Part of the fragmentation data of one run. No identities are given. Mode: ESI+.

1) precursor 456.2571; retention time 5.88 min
424.2246	100
426.2183	56
456.2508	31
218.0585	29
425.2285	23
157.0339	19
136.0760	18
155.0289	18
220.0643	16
164.0708	15
183.0231	14
410.2433	11
262.1138	11
203.0343	11
142.0269	10
414.2238	10
97.0648	10
340.9109	10

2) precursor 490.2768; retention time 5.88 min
383.1539	100
355.1534	79
285.0880	67
384.1618	63
354.8722	62
235.0946	60
369.2476	60
424.1693	58
433.1333	58
141.9012	56
393.6920	56
236.9905	54
365.1476	54
125.0166	51
185.0608	51
295.1255	51
296.1693	51
366.1599	51

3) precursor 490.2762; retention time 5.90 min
488.2523	100
456.2440	49
460.1996	40
345.0422	32
467.2137	30
232.1312	29
484.2214	29
175.1490	29
291.0157	29
458.1761	29
419.1511	28
401.1599	27
373.7197	26
414.0488	26
428.3284	26
439.2494	25
448.2149	25
288.9158	24

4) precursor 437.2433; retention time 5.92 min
434.2228	100
435.2234	53
400.1346	9
325.0688	8
182.0511	8
183.0218	8
169.0136	7
402.2596	7
198.0579	7
212.1628	7
261.1700	7
407.2126	7
422.8347	7
255.1134	6
303.1351	6
135.1271	6
364.0903	6
406.2069	6

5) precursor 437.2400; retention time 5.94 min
434.2226	100
435.2250	52
437.2359	13
371.1670	10
435.1627	8
124.0192	7
228.9883	7
354.2369	7
264.1926	6
188.0808	6
282.9041	5
380.6777	5
379.1105	5
433.9946	5
352.6704	5
151.0901	5
283.1117	5
303.6691	5

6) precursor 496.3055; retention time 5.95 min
494.2998	100
496.2995	42
133.0875	7
182.0334	7
493.2656	6
494.2063	6
175.1467	5
165.0705	5
226.9617	5
242.0495	5
343.7647	5
147.0734	5
345.0501	5
321.8870	5
247.2251	4
415.3181	4
118.0703	4
337.9370	4

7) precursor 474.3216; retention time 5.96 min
440.2889	100
180.1370	60
441.2914	52
422.2742	44
215.9751	44
472.3143	42
386.3054	41
234.1190	40
181.1218	34
218.1118	34
442.2893	34
418.3345	32
320.1112	29
181.0430	28
449.2529	28
125.0144	27
389.8901	27
388.0374	26

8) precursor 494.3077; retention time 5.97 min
492.2660	100
491.2693	43
288.9134	14
242.0509	13
303.1004	10
253.1082	9
360.0720	8
477.8177	8
445.2071	7
197.1319	7
224.0337	7
419.1865	7
465.2540	7
491.9691	7
468.8370	7
129.9851	7
390.0781	7
452.2692	7

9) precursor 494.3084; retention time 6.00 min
492.2669	100
491.2714	34
398.1619	5
270.2699	4
419.1938	4
458.6614	4

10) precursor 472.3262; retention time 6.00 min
440.2888	100
180.1370	40
441.2926	31
163.1105	25
442.2835	24
438.2552	22
418.3344	17
216.1169	16
439.2588	16
234.1248	15
422.2813	15
181.1176	13
107.0835	13
198.1044	12
386.3004	11
203.1232	11
423.2824	10
188.1105	10

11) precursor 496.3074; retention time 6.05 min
494.2993	100
494.2327	19
493.2706	18

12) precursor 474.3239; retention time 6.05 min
440.2917	100
442.2903	67
216.1094	64
157.1410	52
472.3151	52
127.0431	50
107.0837	50
145.1078	50
472.2655	50
413.8871	48
440.2170	46
124.1235	45
230.1162	45
419.3390	44
454.2612	43
126.0914	42
133.1103	42
199.0874	41

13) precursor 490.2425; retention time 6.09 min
438.2221	100
487.2238	76
487.7241	68
488.2220	67
488.7240	43
439.2259	43
470.2463	39

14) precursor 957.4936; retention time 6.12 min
490.2338	100
492.2314	41
491.2364	36
493.2332	10

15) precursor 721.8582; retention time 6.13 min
487.2208	100
488.2220	95
487.7247	73
489.2242	32
488.7234	31
721.8474	13
489.7231	11
490.7284	7
468.2457	7
436.2240	6
472.7195	6
486.7623	6
480.1893	5
263.1100	5
137.0636	5
254.1036	5
487.0198	5
491.7211	5

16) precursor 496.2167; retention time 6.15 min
493.2325	100
494.2352	35
492.2325	5
496.2236	4

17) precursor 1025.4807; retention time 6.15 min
490.2309	100
492.2266	52
491.2313	40
554.2001	16
508.2033	12
509.2038	12
552.1904	10
558.2278	9
506.1902	9
493.2353	8
507.1988	7
559.2130	6
415.0903	6
494.7101	5
177.0480	5
232.0554	5
371.9980	4
501.9121	4

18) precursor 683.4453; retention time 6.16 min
291.2399	100
147.0755	87
343.9081	84
490.2239	82
637.1782	82
164.0694	80
264.9209	79
372.1131	79
436.2198	79
608.1559	79
177.1222	77
394.2061	75
619.3141	75
303.8251	73
663.4583	73
679.4875	73
428.8641	71
491.2419	71

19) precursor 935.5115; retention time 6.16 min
468.2495	100
436.2244	94
230.0560	59
490.2278	37
470.2477	35
438.2189	34
469.2538	28
213.0302	16
232.0513	16
492.2295	16
491.2312	15
437.2263	14
215.0252	13
207.1744	11
471.2497	11
231.0601	9
177.0541	9
189.1627	6

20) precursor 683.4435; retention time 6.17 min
490.2284	100
597.3206	63
493.2439	44
636.1550	43
487.7224	36
491.2377	32
490.2903	31
449.2180	31
554.1859	28
587.2715	28
145.1076	27
552.1870	27
120.0898	27
590.1545	27
478.3047	26
213.1553	25
375.1907	25
679.4758	25

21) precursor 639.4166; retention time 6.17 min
490.2318	100
491.2369	58
494.2406	52
133.1009	51
251.1613	51
143.1435	48
412.7940	48
482.8162	48
492.2356	47
538.1990	47
211.1348	46
375.2061	46
458.2397	46
199.1349	45
553.2953	45
284.9966	44
384.1725	43
442.2176	43

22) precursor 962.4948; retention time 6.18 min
490.2318	100
492.2297	96
491.2340	60
493.2311	26
494.2352	4

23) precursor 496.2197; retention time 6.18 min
493.2319	100
494.2340	43
468.2535	4
492.2263	4

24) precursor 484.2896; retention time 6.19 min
436.2226	100
452.2534	87
468.2482	43
438.2231	35
454.2509	32
437.2283	28
453.2563	25
213.0306	23
177.0543	13
218.0563	13
484.2825	13
470.2463	12
230.0568	9
215.0265	8
232.0535	8
201.0282	8
164.0705	7
220.0593	7

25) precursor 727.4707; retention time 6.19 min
492.2367	100
131.0812	91
220.9344	88
494.9846	85
628.2917	77
669.9490	74
246.0775	72
258.0945	72
724.5703	72
506.2066	71
179.1117	68
364.1169	68
601.3281	68
233.9268	66
191.1668	65
693.5468	65
711.6896	65
276.9102	63

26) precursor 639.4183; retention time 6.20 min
169.0887	100
180.0693	93
398.2021	90
434.2516	90
418.7519	88
490.2316	88
569.1340	88
575.1849	88
435.9787	84
117.0709	81
585.0361	81
267.0438	79
403.2621	79
109.0991	78
243.1173	78
295.1797	78
361.1682	78
182.0377	74

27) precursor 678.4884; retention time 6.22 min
263.2588	100
270.0939	75
311.8853	75
467.2360	74
133.0806	72
331.1621	71
155.0703	69
477.2443	69
573.0969	69
342.7138	68
555.2935	68
107.0859	66
131.0677	66
319.1610	66
650.2630	63
667.2790	63
675.3287	63
191.1038	62

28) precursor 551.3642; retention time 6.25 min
413.1306	100
188.1001	96
295.1596	96
259.1158	92
271.0859	89
487.1215	87
148.0743	85
200.1026	85
322.1977	85
156.1323	81
344.1523	81
481.2310	81
527.1893	81
549.2503	81
467.2360	79
509.9262	75
549.3274	75
418.8910	74

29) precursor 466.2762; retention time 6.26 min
466.2692	100
324.0979	7
436.2229	6
325.0999	4
434.2055	3
230.0560	2
436.2588	2
463.3025	2
437.2177	2
177.0525	2
326.0958	1
213.0284	1
143.1423	1
167.0263	1
212.0476	1
450.2754	1
205.1563	1
438.2273	1

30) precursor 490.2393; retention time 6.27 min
488.2149	100
238.0115	10
261.9748	8
350.8823	8
310.1019	8
417.4701	8
130.0623	7
245.0702	7
367.1273	7
383.1606	7
438.2171	7
226.9568	6
410.9081	6
447.1244	6
187.0368	6
367.2036	6
458.1910	6
313.1199	6

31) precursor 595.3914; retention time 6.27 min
509.2730	100
523.6392	98
150.0570	92
147.1142	87
199.0873	87
213.1062	85
200.1169	83
349.1694	83
243.1360	81
296.1620	81
289.2090	75
417.2302	73
155.0621	71
331.1871	71
567.2554	71
593.2876	71
332.1895	69
592.3329	69

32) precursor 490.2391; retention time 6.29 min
488.2143	100
288.9250	15
401.1546	11
372.2054	8
136.0843	8
236.0210	8
170.0503	8
115.0532	7
294.0421	7
116.9611	7
164.0694	6
409.0462	6
366.1289	6
472.2825	6
487.2738	6
218.0976	6
281.0024	6
150.0887	6

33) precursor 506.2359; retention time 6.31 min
506.2284	100
421.2172	4
504.2213	4
504.2723	3
504.1839	3
489.2549	3
171.0670	2
136.0800	2
459.0981	2
311.6994	2
438.1561	2
122.0921	2
127.0321	2
232.0500	2
393.8581	2
432.2066	2
432.8686	2
106.8781	2

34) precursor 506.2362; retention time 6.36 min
506.2292	100
381.1903	1
382.1974	1
448.2572	1

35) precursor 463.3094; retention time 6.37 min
463.3039	100
377.1873	9
151.0881	5
405.3684	5
198.0838	5
199.0943	5
215.0851	5
414.0541	5
186.0885	5
441.2153	5
461.2330	5
131.0907	5
218.0718	5
428.2679	5
448.2527	5
460.2417	5
242.2742	4
249.0973	4

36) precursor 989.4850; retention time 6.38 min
506.2276	100
508.2272	34
507.2295	30
509.2290	7
508.2810	4

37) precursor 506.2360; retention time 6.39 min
171.0636	100
421.2158	62
486.3504	51
504.2456	49
155.0679	42
243.1164	42
503.3776	40
454.2018	39

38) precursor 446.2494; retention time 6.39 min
394.2503	100
426.2745	54
396.2442	38
428.2733	37
444.2654	34
395.2520	30
152.1084	20
427.2783	20
135.0861	16
356.2567	14
107.0855	13
151.0755	12
412.2582	12
91.0108	12
172.0704	12
398.2620	12
243.0896	12
214.0778	11

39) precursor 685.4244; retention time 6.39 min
685.4153	100
683.4326	76
472.2820	17
572.3286	13
573.3360	12
298.9637	11
460.8303	11
672.4246	10
183.0139	10
224.1322	10
649.9073	10
339.1980	10
504.8687	9
683.5330	9
128.9503	9
363.1873	9
158.9702	9
535.2166	9

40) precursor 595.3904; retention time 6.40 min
226.9479	100
147.0395	80
249.2193	73
270.1592	69
167.0247	65
254.1450	65
371.1619	65
382.2717	61
218.0889	59
562.2751	59
334.1495	57
466.2338	55
517.2465	55
555.1384	55
564.2212	55
119.0801	54
259.1349	54
404.0022	54

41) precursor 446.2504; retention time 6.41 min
394.2518	100
426.2728	75
396.2448	52
444.2740	50
428.2737	43
397.2532	30
427.2773	30
429.2758	24
190.0750	19

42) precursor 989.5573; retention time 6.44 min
506.2648	100
508.2623	28
507.2670	24
509.2636	7

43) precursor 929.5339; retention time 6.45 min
446.2425	100
448.2399	32
447.2458	25
506.2633	14
449.2420	9
508.2609	7
507.2638	5

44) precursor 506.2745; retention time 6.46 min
504.2532	100
503.7555	57
504.7544	42
503.2513	37
484.2796	28

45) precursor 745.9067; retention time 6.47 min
503.2524	100
504.2502	76
503.7556	60
452.2540	44
504.7585	37
466.2037	32
505.2602	18
460.2216	17
484.2782	17
506.2300	16
522.2240	15
469.1991	14
200.0475	13
526.2021	13
467.1988	13
505.7607	12
450.1792	12
340.1648	11

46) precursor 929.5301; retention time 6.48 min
446.2421	100
448.2411	35
447.2462	32
506.2640	25
449.2411	9
508.2594	9
507.2686	8
452.2881	4

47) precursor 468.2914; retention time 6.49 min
466.2697	100
436.2603	91
382.2736	49
148.0751	39
437.2629	35
383.2808	31
167.0247	28
438.2559	27
418.2498	26
131.0482	23
420.2470	22
202.0631	18
466.5353	17
414.3012	15
419.2490	12
450.2795	11
149.0578	11
168.0321	10

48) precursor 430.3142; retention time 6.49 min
398.2802	100
399.2861	28
430.3129	19
400.2774	18
396.2449	7
163.1430	6
274.1422	6
174.1041	6
262.1169	6
372.2904	6
246.1186	5
260.0202	5
207.1750	5
153.1253	5
312.2194	5
382.2643	5
126.0938	5
133.0990	5

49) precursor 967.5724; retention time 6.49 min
484.2809	100
452.2561	42
490.2692	29
486.2799	29
506.2614	27
485.2862	18
453.2570	17
508.2599	13
218.0572	12
220.0526	12
480.2305	10
507.2638	10
164.0698	9
454.2502	8
487.2819	8
455.2504	8
183.0196	7
137.0638	6

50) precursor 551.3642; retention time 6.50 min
549.2545	100
536.4196	65
548.2768	52
193.1315	51
399.1606	49
509.2344	48
489.5098	47
137.0708	46
144.1386	46
316.2132	46
304.1585	45
324.2947	45
425.2084	42
432.3093	42
485.2915	42
549.7777	42
548.3646	41
549.3112	41

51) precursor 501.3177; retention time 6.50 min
452.2526	100
454.2532	84
290.1793	70
453.2578	68
484.2827	59
485.2908	49
336.1758	33
277.2387	33
396.1929	33
179.1120	32
323.2061	31
468.2606	31
204.0695	30
378.7159	30
448.1989	30
201.0201	30
232.1346	30
297.9806	30

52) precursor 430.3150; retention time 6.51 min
398.2815	100
400.2766	32
399.2845	26
156.1397	19
226.9536	8
380.2757	8
192.1195	7
259.1322	7
422.7458	6
401.7897	6
95.0854	6
318.2838	6
158.9629	6
427.3045	6
134.0883	5
164.0774	5
288.1073	5
381.2030	5

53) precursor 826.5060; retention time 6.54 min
226.9509	100
506.2615	100
707.4489	91
707.4066	87
695.7401	74
504.1490	72
350.8900	71
349.3147	66
712.9067	66
767.7947	66
297.1186	64
442.2141	62
809.3463	61
708.4386	59
763.4880	58
227.9595	57
390.1571	55
551.0567	55

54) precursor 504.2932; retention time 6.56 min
485.3351	100

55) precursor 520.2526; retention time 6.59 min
226.9451	100
517.3635	93
486.2346	71
424.2444	65
223.9954	62
401.1631	62
512.1940	62
317.2191	60
297.1736	58
365.8514	58
517.2016	57
517.3283	57
325.1878	54
270.3132	52
356.0729	52
165.0705	48
327.9356	48
345.8233	48

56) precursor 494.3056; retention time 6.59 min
494.2994	100
466.2331	36
165.0569	12
491.2313	12
378.2119	11
226.9528	10
367.1774	10
147.0444	9
183.0208	9
200.0448	9
206.0445	9
143.1438	9
201.0272	9
164.0671	8
322.1120	8
405.1635	8
206.0788	8
189.1635	8

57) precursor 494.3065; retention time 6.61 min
494.2993	100
466.2357	16
492.2314	13
183.0185	8
288.9172	7
491.2321	6
200.0476	6
335.2276	6
491.6788	6
443.1233	6
213.1123	5
147.0374	5
224.2040	5
242.0575	5
258.1844	5
298.9055	5
451.2590	5
492.2968	5

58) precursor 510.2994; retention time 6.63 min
507.2847	100
508.2655	58
510.2947	47
506.2883	18
226.9519	9
507.8142	7
507.7799	7
408.3384	7
302.0829	6
435.1733	6
495.4280	6
141.1552	6
384.1810	6
442.7794	5
496.3898	5
373.9356	5
165.0065	5
497.7255	5

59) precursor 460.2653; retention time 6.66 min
426.2191	100
425.2228	45
427.2308	39
219.0597	35
424.2927	22
312.1167	22
341.6822	21
200.0488	19
203.0807	19
210.0604	19
220.0599	19
283.2588	19
156.0419	18
205.0853	18
352.7635	18
424.1739	18
158.9724	17
399.8638	17

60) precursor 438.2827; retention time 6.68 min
406.2518	100
183.0573	48
408.2486	30
182.0740	29
407.2499	21
185.0527	19
200.0799	19
202.0821	16
409.2527	14
184.0643	10
173.0507	10
372.1862	10
436.2064	9
168.9412	9
148.0766	9
352.1361	9
186.0745	9
123.1152	8

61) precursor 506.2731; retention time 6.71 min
504.2820	100
506.2655	69
504.3489	17
171.0669	12
243.1395	11
199.1270	11
328.8483	11
157.1637	10
372.8937	10
440.1537	10
465.2593	10
144.0741	9
256.7282	9
340.6978	9
417.8491	9
226.9512	9
503.3410	9
380.7560	9

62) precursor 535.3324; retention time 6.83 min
535.3255	100
271.1639	3
532.3818	3
533.2877	3
216.0695	2
392.8289	2
185.0939	2
197.0771	2
199.1220	2
329.1648	2
475.2942	2
148.0725	2
523.7877	2
473.2933	2
532.2670	2
233.1069	2
483.6811	2
199.0659	2

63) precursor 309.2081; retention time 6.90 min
149.0210	100
306.0571	95
139.9755	86
223.1058	83
307.1483	81
183.0680	78
188.9529	76
242.1041	75
158.9579	73
171.1373	64
186.9229	63
307.2247	59

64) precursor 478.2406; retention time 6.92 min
233.0994	100
433.0411	92
412.6889	91
450.2945	91
403.9136	89
460.3157	89
170.9259	83
243.1296	81
256.0615	81
271.8265	81
382.1234	81
194.1003	79
287.3062	79
266.8518	77
437.7381	77
226.9546	75
275.2368	75
475.7922	75

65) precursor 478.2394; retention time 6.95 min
165.0903	100
137.0609	97
210.1148	91
180.0795	88
316.0986	85
384.4060	76
413.8737	76
223.0958	74
231.0645	74
329.1176	68
277.9638	67
303.1690	67
475.2966	67
141.0885	65
438.0623	64
347.7864	62
364.2148	62
407.2197	61

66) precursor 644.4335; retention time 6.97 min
419.2849	100
420.2913	33
475.3139	31
641.3838	29
243.9402	24
642.3631	23
642.4640	21
642.3212	20
301.1767	19
158.9599	19
542.3535	18
191.1034	18
208.0832	18
385.1875	17
436.9680	17
277.2215	17
628.7719	17
288.9211	16

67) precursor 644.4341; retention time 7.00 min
644.4250	100
419.2886	27
641.3901	10
642.3843	8
475.3205	8
349.1797	7
420.2842	6
641.7443	6
431.3218	5
266.9760	5
285.2392	5
301.1877	5
391.1960	5
476.3244	5
393.8893	5
174.0657	5
472.0626	5
127.0387	4

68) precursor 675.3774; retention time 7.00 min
349.1761	100
350.1819	28
351.1793	11
215.1025	7
673.4606	6
611.8732	5
544.8466	5
197.9743	4
263.0457	4
367.1988	4
194.1229	4
226.9470	4
410.7594	4
673.3545	4
368.1964	4
157.0888	4
200.9510	4

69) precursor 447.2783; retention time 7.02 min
405.0844	100
391.2548	75
319.8831	72
212.1254	71
226.9510	71
242.9407	69
380.1423	68
147.0805	65
349.1883	64
235.1310	62
313.1694	62
444.2381	57
299.1221	56
350.1857	56
444.2674	56
445.2072	56
371.2246	54
439.7315	54

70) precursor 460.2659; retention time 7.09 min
426.2164	100
458.2471	87
457.2705	66
235.1338	64
457.3173	61
177.1168	53
285.2420	53
441.3770	52
163.1147	50
99.0611	50
255.9310	50
427.2150	49
439.7519	49
385.1838	48
441.1888	48
319.0467	46
293.0735	45
369.8589	45

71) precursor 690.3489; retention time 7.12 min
632.2924	100
442.2554	45
462.2250	42
687.4055	39
189.1248	33
398.2564	33
399.8957	33
568.7729	33
317.1901	32
127.1125	31
337.0989	30
460.2225	30
634.2988	29
486.9229	28
399.2591	28
612.9852	28
259.1314	27
264.9305	27

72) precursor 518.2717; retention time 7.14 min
391.2462	100
301.1754	90
477.2867	84
326.1424	83
345.1935	81
391.2974	81
62.0101	78
500.7530	78
297.2347	76
304.8525	76
475.9744	73
243.0985	70
392.2744	70
394.3941	70
313.1618	67
317.9134	67
381.2367	67
381.2833	67

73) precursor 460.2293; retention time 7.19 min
460.2227	100
155.0234	16
279.1913	14
157.0210	11
426.2188	6
425.2256	5
427.2314	4
389.2224	4
414.2115	4
222.0278	4
416.2154	4
224.0243	3
156.0315	3
457.2692	3
232.9420	3
204.0206	3
301.1706	3
415.2175	3

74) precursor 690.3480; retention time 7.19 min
632.3008	100
520.2498	52
635.2925	49
633.2789	35
634.3035	31
226.9482	31
633.3106	30
687.4302	26
617.2516	22
124.0460	21
621.0353	21
172.1124	20
335.1912	20
402.3681	20
265.9688	19
148.0889	18
441.7794	18
460.2219	18

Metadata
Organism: Cyanobacteria
Acquired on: maXis
Preparation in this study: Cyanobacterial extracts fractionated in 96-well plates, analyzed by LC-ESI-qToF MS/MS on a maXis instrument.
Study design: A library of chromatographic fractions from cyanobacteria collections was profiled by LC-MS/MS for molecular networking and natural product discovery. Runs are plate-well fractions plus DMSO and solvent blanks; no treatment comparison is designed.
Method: LC-ESI-qToF MS/MS, maXis
Title: Cyanobacteria
Accession: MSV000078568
